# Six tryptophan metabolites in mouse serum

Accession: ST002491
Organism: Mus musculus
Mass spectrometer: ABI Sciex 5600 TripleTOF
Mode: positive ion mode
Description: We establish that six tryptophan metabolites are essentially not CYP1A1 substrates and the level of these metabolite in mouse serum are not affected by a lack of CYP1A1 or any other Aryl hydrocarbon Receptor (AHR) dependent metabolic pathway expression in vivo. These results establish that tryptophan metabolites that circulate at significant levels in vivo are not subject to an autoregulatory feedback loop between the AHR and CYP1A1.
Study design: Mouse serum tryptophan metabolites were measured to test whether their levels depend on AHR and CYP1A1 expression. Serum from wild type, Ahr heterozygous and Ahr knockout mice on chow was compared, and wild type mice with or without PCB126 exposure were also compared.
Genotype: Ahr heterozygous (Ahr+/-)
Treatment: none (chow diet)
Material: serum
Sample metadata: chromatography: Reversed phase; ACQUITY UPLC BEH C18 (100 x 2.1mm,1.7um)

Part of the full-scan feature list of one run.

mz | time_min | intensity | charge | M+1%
352.2240 | 12.56 | 1.8e3 | - | -
277.1794 | 12.56 | 9.6e2 | - | -
281.1716 | 12.56 | 7.6e2 | - | -
293.1731 | 12.56 | 6.2e2 | - | -
337.1973 | 12.56 | 5.7e2 | - | -
253.1798 | 12.56 | 3.0e2 | - | -
393.2259 | 12.56 | 2.3e2 | - | -
263.1650 | 12.61 | 3.1e2 | - | -
579.3529 | 12.65 | 1.3e3 | - | -
463.3085 | 12.65 | 1.3e3 | - | -
535.3268 | 12.65 | 1.1e3 | - | -
491.3018 | 12.65 | 7.3e2 | - | -
447.2730 | 12.65 | 6.3e2 | - | -
455.3152 | 12.69 | 1.9e3 | - | -
353.1918 | 12.69 | 1.3e3 | - | -
623.3827 | 12.69 | 1.3e3 | - | -
557.3371 | 12.69 | 1.3e3 | - | -
513.3140 | 12.69 | 1.0e3 | - | -
667.4094 | 12.69 | 1.0e3 | - | -
598.8882 | 12.69 | 9.9e2 | - | -
620.8993 | 12.69 | 9.2e2 | - | -
469.2855 | 12.69 | 7.3e2 | - | -
576.8721 | 12.69 | 6.3e2 | 2 | 67
362.2541 | 12.69 | 6.3e2 | - | -
532.8478 | 12.69 | 5.6e2 | - | -
425.2558 | 12.69 | 4.7e2 | - | -
279.1580 | 12.69 | 4.4e2 | - | -
297.2049 | 12.69 | 4.2e2 | - | -
520.3031 | 12.69 | 4.0e2 | - | -
502.8222 | 12.69 | 3.9e2 | - | -
217.1054 | 12.69 | 3.8e2 | - | -
341.2332 | 12.69 | 3.2e2 | - | -
467.3081 | 12.69 | 2.6e2 | - | -
478.2935 | 12.74 | 8.5e2 | - | -
600.3277 | 12.74 | 6.3e2 | - | -
319.1902 | 12.74 | 5.9e2 | - | -
311.2194 | 12.74 | 5.2e2 | - | -
279.1940 | 12.74 | 5.2e2 | - | -
293.2104 | 12.74 | 3.3e2 | - | -
336.2201 | 12.74 | 2.9e2 | - | -
534.3176 | 12.78 | 1.3e3 | - | -
451.2293 | 12.78 | 1.0e3 | - | -
556.3035 | 12.78 | 7.4e2 | - | -
546.3492 | 12.78 | 6.2e2 | - | -
495.2582 | 12.78 | 5.2e2 | - | -
223.1693 | 12.78 | 4.4e2 | - | -
480.3078 | 12.78 | 3.3e2 | - | -
235.1690 | 12.78 | 3.1e2 | - | -
583.3155 | 12.82 | 1.2e3 | - | -
362.2898 | 12.82 | 1.2e3 | - | -
615.3509 | 12.82 | 1.1e3 | - | -
332.2090 | 12.82 | 3.5e2 | - | -
333.2061 | 12.82 | 3.5e2 | - | -
848.5519 | 12.82 | 3.4e2 | - | -
413.2768 | 12.86 | 1.8e3 | - | -
465.2852 | 12.86 | 1.5e3 | - | -
241.1413 | 12.86 | 1.4e3 | - | -
786.6735 | 12.86 | 1.0e3 | - | -
447.3079 | 12.86 | 4.6e2 | - | -
197.1530 | 12.86 | 4.4e2 | - | -
227.2014 | 12.86 | 4.3e2 | - | -
373.2734 | 12.91 | 1.2e3 | - | -
568.3413 | 12.91 | 1.1e3 | - | -
423.2604 | 12.91 | 8.0e2 | - | -
637.4112 | 12.91 | 5.5e2 | - | -
479.2998 | 12.91 | 5.3e2 | - | -
725.4629 | 12.91 | 4.9e2 | - | -
522.2859 | 12.95 | 1.7e3 | - | -
267.1580 | 12.95 | 1.5e3 | - | -
564.3506 | 12.95 | 1.4e3 | - | -
542.3326 | 12.95 | 1.0e3 | - | -
417.2809 | 12.95 | 8.4e2 | - | -
544.3387 | 12.95 | 7.9e2 | - | -
598.2557 | 12.95 | 6.5e2 | - | -
309.2055 | 12.95 | 5.8e2 | - | -
693.9482 | 12.95 | 5.2e2 | - | -
808.0145 | 12.95 | 3.5e2 | - | -
265.1804 | 12.99 | 1.2e3 | - | -
351.2151 | 12.99 | 7.9e2 | - | -
544.2676 | 12.99 | 7.8e2 | - | -
597.2470 | 12.99 | 7.6e2 | - | -
561.8693 | 12.99 | 7.3e2 | - | -
124.0867 | 12.99 | 4.1e2 | - | -
309.1683 | 12.99 | 3.9e2 | - | -
465.2454 | 13.04 | 1.7e3 | - | -
443.2652 | 13.04 | 1.5e3 | - | -
381.2256 | 13.04 | 1.5e3 | - | -
876.5700 | 13.04 | 1.4e3 | - | -
353.1563 | 13.04 | 1.1e3 | - | -
307.1884 | 13.04 | 1.1e3 | - | -
821.0832 | 13.04 | 8.7e2 | - | -
908.5099 | 13.04 | 8.5e2 | - | -
267.1942 | 13.04 | 7.1e2 | - | -
629.3642 | 13.08 | 1.6e3 | - | -
524.3709 | 13.08 | 1.4e3 | 1 | 28
527.2931 | 13.08 | 9.0e2 | - | -
509.2726 | 13.08 | 7.9e2 | - | -
226.1800 | 13.08 | 3.6e2 | - | -
337.2357 | 13.12 | 1.8e3 | - | -
424.7778 | 13.12 | 1.3e3 | 1 | 38
523.2877 | 13.12 | 1.2e3 | - | -
279.2320 | 13.12 | 8.0e2 | - | -
398.1884 | 13.12 | 7.9e2 | - | -
815.6308 | 13.12 | 6.2e2 | - | -
295.2267 | 13.12 | 5.3e2 | - | -
361.1663 | 13.21 | 9.4e2 | - | -
871.8752 | 13.21 | 9.3e2 | - | -
859.6031 | 13.21 | 7.3e2 | - | -
335.2193 | 13.25 | 1.2e3 | - | -
752.5555 | 13.25 | 1.2e3 | - | -
293.2100 | 13.25 | 9.2e2 | - | -
436.2553 | 13.25 | 5.4e2 | - | -
143.9586 | 13.25 | 4.8e2 | - | -
423.3265 | 13.30 | 1.8e3 | - | -
433.7632 | 13.30 | 1.8e3 | - | -
409.2563 | 13.30 | 1.7e3 | - | -
122.0960 | 13.30 | 8.0e2 | - | -
785.1140 | 13.30 | 7.8e2 | - | -
508.3643 | 13.30 | 7.2e2 | - | -
818.0707 | 13.30 | 6.5e2 | - | -
126.9612 | 13.30 | 6.3e2 | - | -
824.5512 | 13.34 | 1.0e3 | - | -
627.5346 | 13.34 | 7.9e2 | - | -
637.3924 | 13.43 | 1.6e3 | - | -
761.5885 | 13.43 | 1.5e3 | - | -
828.5645 | 13.47 | 1.0e3 | - | -
797.5219 | 13.47 | 9.2e2 | - | -
338.1699 | 13.47 | 6.0e2 | - | -
822.5882 | 13.51 | 1.7e3 | - | -
546.8629 | 13.51 | 1.5e3 | - | -
480.3069 | 13.51 | 1.5e3 | - | -
828.6086 | 13.51 | 1.5e3 | - | -
755.5725 | 13.51 | 1.3e3 | - | -
404.7876 | 13.51 | 1.0e3 | - | -
775.6185 | 13.51 | 8.4e2 | - | -
814.5565 | 13.56 | 1.7e3 | 2 | 129
453.2825 | 13.56 | 1.5e3 | - | -
820.5817 | 13.60 | 1.7e3 | - | -
772.6178 | 13.60 | 1.7e3 | - | -
798.6031 | 13.60 | 1.5e3 | - | -
420.7633 | 13.60 | 1.4e3 | - | -
425.2803 | 13.60 | 1.3e3 | - | -
481.3227 | 13.60 | 1.3e3 | - | -
785.0860 | 13.60 | 1.0e3 | - | -
805.5702 | 13.64 | 1.9e3 | - | -
821.5863 | 13.64 | 1.6e3 | - | -
633.4107 | 13.64 | 1.4e3 | - | -
720.5810 | 13.64 | 1.2e3 | - | -
822.6250 | 13.69 | 1.6e3 | - | -
434.7619 | 13.69 | 1.3e3 | - | -
746.6002 | 13.69 | 1.3e3 | - | -
124.9643 | 13.69 | 9.7e2 | - | -
896.0499 | 13.73 | 1.8e3 | - | -
862.6329 | 13.73 | 1.5e3 | - | -
589.3869 | 13.73 | 1.1e3 | - | -
423.7614 | 13.73 | 9.9e2 | - | -
339.1625 | 13.77 | 6.7e2 | - | -
279.2306 | 13.90 | 1.7e3 | - | -
942.1010 | 13.90 | 1.7e3 | - | -
532.3359 | 13.99 | 1.7e3 | - | -
607.3840 | 14.03 | 1.9e3 | - | -
573.3682 | 14.03 | 1.9e3 | - | -
752.5599 | 14.03 | 1.5e3 | - | -
465.8172 | 14.03 | 1.3e3 | - | -
574.3795 | 14.03 | 1.3e3 | - | -
319.1615 | 14.03 | 1.3e3 | - | -
422.7603 | 14.07 | 1.8e3 | - | -
420.7664 | 14.07 | 1.3e3 | - | -
677.9495 | 14.16 | 1.8e3 | 2 | 105
761.5802 | 14.16 | 1.4e3 | - | -
434.7608 | 14.20 | 1.8e3 | - | -
797.6186 | 14.20 | 1.7e3 | - | -
858.5875 | 14.20 | 1.6e3 | - | -
720.5868 | 14.20 | 1.4e3 | - | -
913.6998 | 14.25 | 1.2e3 | - | -
494.8427 | 14.29 | 1.5e3 | - | -
586.3897 | 14.29 | 1.1e3 | - | -
919.0919 | 14.29 | 1.1e3 | - | -
663.4465 | 14.42 | 1.8e3 | - | -
611.9147 | 14.46 | 1.5e3 | - | -
433.7669 | 14.51 | 1.5e3 | - | -
361.1668 | 14.51 | 1.3e3 | - | -
654.9379 | 14.51 | 7.4e2 | - | -
752.5569 | 14.55 | 1.3e3 | - | -
815.6186 | 14.55 | 1.0e3 | - | -
676.9605 | 14.68 | 1.9e3 | - | -
822.5901 | 14.68 | 1.6e3 | - | -
796.7455 | 14.68 | 1.3e3 | - | -
643.9190 | 14.72 | 1.7e3 | - | -
819.8608 | 14.72 | 1.7e3 | - | -
785.1048 | 14.72 | 1.5e3 | - | -
283.2607 | 14.72 | 7.3e2 | - | -
806.0735 | 14.76 | 1.7e3 | - | -
773.6157 | 14.76 | 1.6e3 | - | -
621.8967 | 14.76 | 1.4e3 | - | -
877.5691 | 14.76 | 8.3e2 | - | -
596.9082 | 14.81 | 1.8e3 | 2 | 76
730.5712 | 14.81 | 1.3e3 | - | -
817.5691 | 14.81 | 8.1e2 | - | -
69.9933 | 14.81 | 3.6e2 | - | -
714.4801 | 14.85 | 1.5e3 | - | -
797.6065 | 14.85 | 1.5e3 | - | -
825.5577 | 14.85 | 1.5e3 | - | -
618.9211 | 14.85 | 1.4e3 | 2 | 88
610.9211 | 14.85 | 1.3e3 | - | -
735.9908 | 14.85 | 9.4e2 | - | -
589.3931 | 14.85 | 9.2e2 | - | -
900.5643 | 14.85 | 8.9e2 | - | -
809.0194 | 14.85 | 8.6e2 | - | -
796.5741 | 14.85 | 7.9e2 | - | -
716.4565 | 14.89 | 1.8e3 | - | -
577.3710 | 14.89 | 1.1e3 | - | -
777.5628 | 14.89 | 1.1e3 | - | -
818.0811 | 14.89 | 9.9e2 | - | -
126.9594 | 14.89 | 8.6e2 | - | -
420.7677 | 14.89 | 8.5e2 | - | -
423.2615 | 14.94 | 1.7e3 | - | -
425.2808 | 14.94 | 1.6e3 | - | -
818.6049 | 14.94 | 1.4e3 | - | -
858.5902 | 14.94 | 1.3e3 | - | -
848.5540 | 14.94 | 1.2e3 | - | -
397.3321 | 14.94 | 1.2e3 | - | -
813.6747 | 14.94 | 1.0e3 | - | -
800.5432 | 14.94 | 1.0e3 | - | -
574.8943 | 14.98 | 1.3e3 | - | -
124.9640 | 15.02 | 1.4e3 | - | -
691.9673 | 15.02 | 1.3e3 | - | -
661.4397 | 15.02 | 1.1e3 | - | -
833.6543 | 15.02 | 7.8e2 | - | -
786.4517 | 15.07 | 1.6e3 | - | -
713.9764 | 15.07 | 1.2e3 | - | -
122.0955 | 15.07 | 1.1e3 | - | -
566.3839 | 15.07 | 8.2e2 | - | -
815.6179 | 15.11 | 1.7e3 | - | -
848.6169 | 15.11 | 1.6e3 | - | -
669.9584 | 15.11 | 1.4e3 | - | -
824.5562 | 15.15 | 1.6e3 | - | -
420.7608 | 15.15 | 1.5e3 | - | -
862.6197 | 15.15 | 1.5e3 | - | -
672.4387 | 15.15 | 1.1e3 | - | -
839.5742 | 15.15 | 9.7e2 | - | -
443.3346 | 15.15 | 8.2e2 | - | -
98.9612 | 15.15 | 6.7e2 | - | -
243.8824 | 15.15 | 6.6e2 | - | -
746.6009 | 15.20 | 1.9e3 | - | -
406.3347 | 15.20 | 1.5e3 | - | -
871.8771 | 15.20 | 1.4e3 | - | -
650.4205 | 15.20 | 1.2e3 | - | -
773.6424 | 15.20 | 1.2e3 | - | -
661.3063 | 15.20 | 1.1e3 | - | -
834.6573 | 15.20 | 9.7e2 | - | -
765.5184 | 15.20 | 9.3e2 | - | -
568.3421 | 15.20 | 4.8e2 | - | -
948.4896 | 15.24 | 1.3e3 | - | -
397.1828 | 15.24 | 1.1e3 | - | -
423.7603 | 15.24 | 9.5e2 | - | -
766.5247 | 15.24 | 8.9e2 | - | -
425.7836 | 15.24 | 7.3e2 | - | -
143.9586 | 15.24 | 7.0e2 | - | -
69.9931 | 15.24 | 4.8e2 | - | -
806.0712 | 15.28 | 1.8e3 | - | -
786.6881 | 15.28 | 1.6e3 | - | -
83.9964 | 15.28 | 1.2e3 | - | -
811.5145 | 15.28 | 1.2e3 | - | -
648.4407 | 15.28 | 1.1e3 | - | -
730.5722 | 15.28 | 1.1e3 | - | -
840.5476 | 15.28 | 1.0e3 | - | -
544.3324 | 15.33 | 1.2e3 | - | -
420.2628 | 15.33 | 1.1e3 | - | -
896.0505 | 15.37 | 1.9e3 | - | -
822.5875 | 15.37 | 1.5e3 | - | -
413.2786 | 15.41 | 1.7e3 | 2 | 56
821.6016 | 15.41 | 1.6e3 | - | -
780.5893 | 15.41 | 1.5e3 | - | -
805.5724 | 15.41 | 9.5e2 | - | -
406.8395 | 15.41 | 9.2e2 | - | -
338.1688 | 15.41 | 9.0e2 | - | -
353.1608 | 15.41 | 5.5e2 | - | -
85.9412 | 15.41 | 2.9e2 | - | -
840.5718 | 15.45 | 1.5e3 | - | -
731.5746 | 15.45 | 9.8e2 | - | -
782.5755 | 15.45 | 9.2e2 | - | -
747.6090 | 15.45 | 6.7e2 | - | -
684.9497 | 15.50 | 1.9e3 | - | -
877.5234 | 15.50 | 7.2e2 | - | -
628.9069 | 15.50 | 6.1e2 | - | -
60.0443 | 15.50 | 4.1e2 | - | -
787.4923 | 15.54 | 1.6e3 | - | -
825.6235 | 15.54 | 1.3e3 | - | -
794.5986 | 15.54 | 1.2e3 | - | -
848.5595 | 15.54 | 1.2e3 | - | -
604.5346 | 15.54 | 8.7e2 | - | -
807.6221 | 15.54 | 8.6e2 | - | -
497.3392 | 15.54 | 8.4e2 | - | -
99.9676 | 15.54 | 4.7e2 | - | -
687.9712 | 15.54 | 4.0e2 | - | -
784.5756 | 15.58 | 1.7e3 | - | -
888.5172 | 15.58 | 1.5e3 | - | -
773.6539 | 15.58 | 1.1e3 | - | -
108.0817 | 15.58 | 5.1e2 | - | -
758.5699 | 15.63 | 1.6e3 | 1 | 72
802.6243 | 15.63 | 1.3e3 | - | -
770.6016 | 15.63 | 1.2e3 | - | -
839.5596 | 15.63 | 1.1e3 | - | -
783.5436 | 15.63 | 6.7e2 | - | -
764.6023 | 15.67 | 1.5e3 | - | -
810.0854 | 15.67 | 1.4e3 | - | -
391.3325 | 15.67 | 6.7e2 | - | -
876.5718 | 15.71 | 1.7e3 | - | -
339.1638 | 15.71 | 1.4e3 | - | -
773.6243 | 15.71 | 1.4e3 | - | -
752.5612 | 15.71 | 1.3e3 | - | -
811.0967 | 15.71 | 1.3e3 | - | -
823.6352 | 15.71 | 1.1e3 | - | -
701.4504 | 15.71 | 1.0e3 | - | -
771.6076 | 15.71 | 1.0e3 | - | -
341.2647 | 15.71 | 7.2e2 | - | -
840.6370 | 15.76 | 1.2e3 | - | -
785.6111 | 15.80 | 1.8e3 | - | -
785.0962 | 15.80 | 1.7e3 | - | -
570.2794 | 15.80 | 1.7e3 | - | -
721.5958 | 15.80 | 1.2e3 | - | -
473.3434 | 15.80 | 1.1e3 | - | -
674.4562 | 15.84 | 7.2e2 | - | -
896.0421 | 15.89 | 1.7e3 | - | -
292.1479 | 15.93 | 1.7e3 | - | -
677.9665 | 15.97 | 1.1e3 | - | -
603.5324 | 16.02 | 1.7e3 | - | -
718.5727 | 16.02 | 1.2e3 | - | -
217.1051 | 16.02 | 8.6e2 | - | -
798.6314 | 16.06 | 1.8e3 | - | -
770.5980 | 16.06 | 1.6e3 | - | -
818.5875 | 16.06 | 1.1e3 | - | -
660.4228 | 16.10 | 1.2e3 | - | -
794.6084 | 16.10 | 1.1e3 | - | -
694.4395 | 16.10 | 9.6e2 | - | -
858.5923 | 16.15 | 1.5e3 | - | -
932.5036 | 16.15 | 1.4e3 | - | -
604.5357 | 16.15 | 1.1e3 | - | -
108.0811 | 16.15 | 7.1e2 | - | -
848.6061 | 16.19 | 1.8e3 | 1 | 66
434.2646 | 16.19 | 1.7e3 | - | -
839.5611 | 16.19 | 1.5e3 | - | -
785.0965 | 16.19 | 9.9e2 | - | -
341.2663 | 16.19 | 8.9e2 | - | -
871.8723 | 16.19 | 8.8e2 | - | -
848.5510 | 16.19 | 8.4e2 | - | -
385.2898 | 16.23 | 1.2e3 | - | -
862.6291 | 16.23 | 9.4e2 | - | -
303.6577 | 16.27 | 1.3e3 | - | -
782.5666 | 16.27 | 1.1e3 | - | -
696.4543 | 16.27 | 1.1e3 | - | -
664.4549 | 16.27 | 9.4e2 | - | -
828.5699 | 16.27 | 8.0e2 | - | -
182.9615 | 16.27 | 5.5e2 | - | -
391.2808 | 16.27 | 4.4e2 | - | -
754.5767 | 16.32 | 1.8e3 | - | -
829.0733 | 16.32 | 1.8e3 | - | -
820.8750 | 16.32 | 1.5e3 | - | -
420.2603 | 16.32 | 1.1e3 | - | -
435.2658 | 16.32 | 1.0e3 | - | -
776.6164 | 16.32 | 9.7e2 | - | -
745.5959 | 16.32 | 4.3e2 | - | -
909.5093 | 16.36 | 1.7e3 | - | -
384.3229 | 16.36 | 1.3e3 | - | -
391.3318 | 16.36 | 1.1e3 | - | -
814.6684 | 16.36 | 9.9e2 | - | -
522.3546 | 16.36 | 8.6e2 | - | -
124.0868 | 16.36 | 8.2e2 | - | -
777.5604 | 16.40 | 1.2e3 | - | -
892.8806 | 16.40 | 1.1e3 | - | -
791.6064 | 16.40 | 1.1e3 | - | -
126.9618 | 16.40 | 9.1e2 | - | -
807.6311 | 16.40 | 5.0e2 | - | -
115.9639 | 16.40 | 3.9e2 | - | -
797.5031 | 16.40 | 3.6e2 | - | -
761.5836 | 16.45 | 1.7e3 | - | -
822.0823 | 16.45 | 1.4e3 | - | -
819.6044 | 16.45 | 1.2e3 | - | -
261.2205 | 16.45 | 1.1e3 | - | -
840.5623 | 16.45 | 1.1e3 | - | -
790.5259 | 16.45 | 1.1e3 | - | -
746.6020 | 16.49 | 1.3e3 | - | -
876.5695 | 16.49 | 1.3e3 | - | -
721.5871 | 16.49 | 1.3e3 | - | -
85.9410 | 16.49 | 6.1e2 | - | -
397.8339 | 16.53 | 1.6e3 | - | -
406.3372 | 16.53 | 1.6e3 | - | -
508.3699 | 16.53 | 1.6e3 | - | -
319.1597 | 16.53 | 1.3e3 | - | -
821.8835 | 16.53 | 1.1e3 | - | -
805.5696 | 16.53 | 1.1e3 | 2 | 55
743.5777 | 16.53 | 1.0e3 | - | -
497.3396 | 16.53 | 7.6e2 | - | -
828.6092 | 16.53 | 5.9e2 | - | -
888.5035 | 16.53 | 5.8e2 | - | -
816.5583 | 16.58 | 1.9e3 | - | -
878.5122 | 16.58 | 1.3e3 | - | -
817.5726 | 16.58 | 1.3e3 | - | -
791.6216 | 16.58 | 1.2e3 | - | -
